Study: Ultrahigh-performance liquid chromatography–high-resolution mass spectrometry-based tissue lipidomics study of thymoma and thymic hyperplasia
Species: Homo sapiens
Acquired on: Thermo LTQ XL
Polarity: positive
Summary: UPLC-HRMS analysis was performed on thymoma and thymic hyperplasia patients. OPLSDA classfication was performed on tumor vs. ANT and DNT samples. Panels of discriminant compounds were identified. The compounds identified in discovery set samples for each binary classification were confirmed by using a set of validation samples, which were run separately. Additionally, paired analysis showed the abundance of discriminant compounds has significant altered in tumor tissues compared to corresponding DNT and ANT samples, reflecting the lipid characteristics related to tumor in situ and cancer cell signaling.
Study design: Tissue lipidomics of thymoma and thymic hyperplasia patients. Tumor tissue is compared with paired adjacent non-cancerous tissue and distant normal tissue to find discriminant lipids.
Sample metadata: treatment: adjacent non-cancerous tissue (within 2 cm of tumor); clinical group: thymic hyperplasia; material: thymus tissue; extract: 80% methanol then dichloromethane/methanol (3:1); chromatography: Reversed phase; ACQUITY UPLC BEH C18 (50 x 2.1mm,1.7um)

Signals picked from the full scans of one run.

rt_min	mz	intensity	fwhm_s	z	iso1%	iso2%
8.79	786.653	1.7e5	9	1	28	19
8.79	787.630	1.3e5	17	1	29	-
8.79	787.565	1.0e5	6	-	-	-
8.82	786.629	2.7e5	14	1	49	14
8.85	738.544	3.6e5	11	1	41	8
8.89	718.540	1.9e6	15	1	37	5
8.95	768.526	1.1e5	12	-	-	-
9.00	768.556	1.8e7	15	1	48	12
9.01	794.570	1.3e6	12	1	44	7
9.07	796.620	4.5e5	12	1	39	8
9.12	733.623	2.6e5	13	1	32	4
9.22	718.576	2.7e6	15	1	44	6
9.26	121.122	2.4e5	43	1	5	-
9.29	776.561	1.7e6	12	1	47	7
9.29	836.617	1.2e6	15	1	46	-
9.29	684.204	1.0e6	12	1	47	26
9.34	744.590	1.9e6	16	1	40	6
9.35	794.606	1.1e6	14	1	43	5
9.35	748.587	9.9e5	14	1	33	6
9.37	752.561	2.8e6	14	1	45	7
9.38	790.561	5.3e6	22	1	46	8
9.40	812.618	1.8e7	17	1	51	14
9.41	838.632	7.6e5	23	1	43	9
9.43	121.122	2.4e5	26	-	-	-
9.43	812.581	1.1e5	12	1	49	15
9.46	744.557	4.1e6	17	1	42	7
9.49	774.603	1.2e6	21	1	39	-
9.62	720.592	4.3e6	17	1	43	8
9.68	746.608	7.1e6	20	1	46	10
9.70	102.127	3.2e5	26	-	-	-
9.79	121.122	2.3e5	13	-	-	-
9.80	822.636	2.7e5	19	1	41	9
9.83	796.623	2.2e6	17	1	47	8
9.85	102.127	3.4e5	7	-	-	-
9.86	770.606	1.0e6	17	1	41	2
9.95	102.127	3.6e5	12	-	-	-
10.02	794.572	1.2e6	13	1	43	5
10.09	770.571	3.5e6	15	1	47	8
10.09	800.615	1.1e5	22	-	-	-
10.14	752.583	1.0e5	13	-	-	-
10.17	752.561	1.3e7	16	1	48	12
10.17	702.544	2.2e6	15	1	41	5
10.18	838.633	3.2e6	17	1	52	10
10.18	778.575	1.7e6	15	1	45	7
10.21	102.127	3.1e5	11	-	-	-
10.26	121.122	2.3e5	25	-	-	-
10.35	610.541	3.7e6	15	1	40	7
10.35	772.622	7.0e5	19	1	36	6
10.35	631.470	3.6e5	12	1	23	3
10.35	615.496	3.3e5	12	1	26	-
10.36	638.571	1.6e5	9	1	34	7
10.44	102.127	3.6e5	12	-	-	-
10.47	636.557	2.5e6	13	1	42	5
10.47	641.511	1.2e5	12	1	32	9
10.49	664.587	1.5e5	10	1	28	7
10.49	406.329	1.4e5	21	1	22	-
10.50	102.127	3.9e5	6	-	-	-
10.50	657.485	1.6e5	12	1	33	5
10.53	430.408	1.3e5	20	-	-	-
10.55	785.654	4.4e5	14	-	-	-
10.61	121.122	2.2e5	7	-	-	-
10.61	786.655	1.4e5	15	-	-	-
10.63	102.127	3.3e5	15	-	-	-
10.70	762.603	1.1e7	17	1	47	11
10.70	728.561	3.5e6	16	1	45	8
10.79	759.640	2.4e6	16	1	45	7
10.81	102.127	3.2e5	5	-	-	-
10.82	788.584	1.1e5	23	1	51	14
10.84	864.647	2.9e5	16	1	46	-
10.87	814.633	2.0e6	52	-	-	-
10.88	796.586	1.8e6	14	1	40	7
10.88	121.122	2.4e5	32	-	-	-
10.88	788.651	1.3e5	19	1	50	15
10.91	788.618	2.1e7	28	1	48	13
10.91	811.670	2.4e6	21	1	48	-
10.91	816.637	1.7e5	44	1	15	-
11.02	102.127	3.2e5	5	-	-	-
11.05	785.656	1.3e6	18	1	42	5
11.06	637.559	1.2e5	20	-	-	-
11.08	121.122	2.4e5	8	-	-	-
11.20	102.127	4.0e5	9	-	-	-
11.22	815.636	8.9e5	51	-	-	-
11.23	778.577	5.4e5	16	1	41	-
11.26	121.122	2.4e5	7	-	-	-
11.33	121.122	2.2e5	9	-	-	-
11.39	754.576	5.5e5	17	1	41	5
11.41	102.127	4.3e5	20	-	-	-
11.42	840.647	1.2e5	46	1	44	-
11.51	565.567	3.9e5	14	1	26	-
11.53	121.122	2.3e5	16	-	-	-
11.55	102.127	4.2e5	5	-	-	-
11.59	102.127	4.2e5	9	-	-	-
11.66	772.586	2.7e5	14	1	29	6
11.70	121.122	2.4e5	9	-	-	-
11.72	746.572	4.8e6	17	1	45	11
11.80	102.127	4.3e5	8	-	-	-
11.96	102.127	4.9e5	11	-	-	-
12.02	102.127	5.1e5	5	-	-	-
12.07	121.122	2.3e5	15	-	-	-
12.09	102.127	4.9e5	5	-	-	-
